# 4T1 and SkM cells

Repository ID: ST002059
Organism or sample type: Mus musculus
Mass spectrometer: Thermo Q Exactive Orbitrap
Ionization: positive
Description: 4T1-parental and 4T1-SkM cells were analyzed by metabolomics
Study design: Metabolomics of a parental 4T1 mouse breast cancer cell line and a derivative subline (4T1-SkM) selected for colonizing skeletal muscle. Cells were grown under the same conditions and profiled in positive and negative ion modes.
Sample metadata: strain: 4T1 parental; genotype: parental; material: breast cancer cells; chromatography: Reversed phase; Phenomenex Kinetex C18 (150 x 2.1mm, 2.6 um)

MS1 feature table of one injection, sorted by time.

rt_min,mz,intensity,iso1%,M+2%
4.26,235.973,4.3e4,-,-
4.27,72.937,3.8e5,-,-
4.27,114.971,3.1e5,-,-
4.27,126.989,7.3e4,-,-
4.27,112.987,5.3e4,-,-
4.27,236.956,4.8e4,-,-
4.27,198.978,4.2e4,-,-
4.28,97.969,3.7e5,-,-
4.28,120.025,6.0e4,-,-
4.28,191.962,4.9e4,-,-
4.28,252.943,4.4e4,-,-
4.29,146.961,1.1e5,-,-
4.29,165.994,7.1e4,-,-
4.29,125.096,4.6e4,-,-
4.29,142.986,4.5e4,-,-
4.29,204.967,3.2e5,-,-
4.29,138.991,1.6e5,-,-
4.29,142.959,1.5e5,-,-
4.29,135.970,8.6e4,-,-
4.29,177.980,7.7e4,-,-
4.29,89.002,5.9e4,-,-
4.29,242.022,5.7e4,-,-
4.29,182.022,5.2e4,-,-
4.29,104.522,4.3e4,-,-
4.29,316.891,4.2e4,-,-
4.29,187.964,4.2e4,-,-
4.30,123.049,3.4e5,-,-
4.30,114.021,6.7e4,-,-
4.30,246.861,5.7e4,-,-
4.30,129.959,5.2e4,-,-
4.30,201.999,5.1e4,-,-
4.30,173.996,4.3e4,-,-
4.30,126.989,7.4e4,-,-
4.30,162.007,5.1e4,-,-
4.30,247.964,4.4e4,-,-
4.30,133.033,4.2e4,-,-
4.31,72.937,3.3e5,-,-
4.31,174.976,7.5e4,-,-
4.31,308.857,6.8e4,-,-
4.31,198.010,5.4e4,-,-
4.31,133.105,4.8e4,-,-
4.31,292.867,3.9e4,-,-
4.32,96.961,3.3e5,-,-
4.32,113.007,1.3e5,-,-
4.32,105.016,6.7e4,-,-
4.32,194.139,4.3e4,-,-
4.32,116.107,4.1e4,-,-
4.32,129.055,4.5e4,-,-
4.32,70.065,4.2e4,-,-
4.33,112.520,1.9e5,-,-
4.33,138.055,3.3e4,-,-
4.33,172.996,8.2e4,-,-
4.33,213.946,5.4e4,-,-
4.33,221.994,4.6e4,-,-
4.33,130.509,3.7e4,-,-
4.33,247.467,3.3e4,-,-
4.34,100.014,8.9e4,-,-
4.34,102.128,5.4e4,-,-
4.34,144.138,4.1e4,-,-
4.35,118.028,6.2e4,-,-
4.35,267.901,4.0e4,-,-
4.35,199.029,4.0e4,-,-
4.35,176.499,5.5e4,-,-
4.35,289.926,5.4e4,-,-
4.35,202.509,4.7e4,-,-
4.35,151.112,3.7e4,-,-
4.36,70.013,3.7e5,-,-
4.36,72.937,3.1e5,-,-
4.36,96.961,3.0e5,-,-
4.36,154.967,2.2e5,-,-
4.36,133.975,1.6e5,-,-
4.36,193.930,1.3e5,-,-
4.36,138.991,1.2e5,-,-
4.36,183.982,1.0e5,-,-
4.36,117.529,4.1e4,-,-
4.36,237.019,3.7e4,-,-
4.36,129.979,3.2e5,-,-
4.36,138.980,5.9e4,-,-
4.36,266.937,4.7e4,-,-
4.36,241.216,3.4e4,-,-
4.37,190.988,5.8e4,-,-
4.37,332.886,5.0e4,-,-
4.37,239.935,4.5e4,-,-
4.37,99.080,3.6e4,-,-
4.37,103.956,4.0e4,-,-
4.38,109.515,6.3e4,-,-
4.38,87.004,2.3e5,-,-
4.38,132.978,1.0e5,-,-
4.39,123.049,3.5e5,-,-
4.39,130.977,8.5e4,-,-
4.39,201.976,5.2e4,-,-
4.39,252.943,4.0e4,-,-
4.39,143.975,4.0e4,-,-
4.39,91.008,3.6e4,-,-
4.39,90.507,3.6e5,-,-
4.39,84.057,1.7e5,-,-
4.39,143.959,9.1e4,-,-
4.39,138.991,8.8e4,-,-
4.39,173.117,5.6e4,-,-
4.39,189.980,5.3e4,-,-
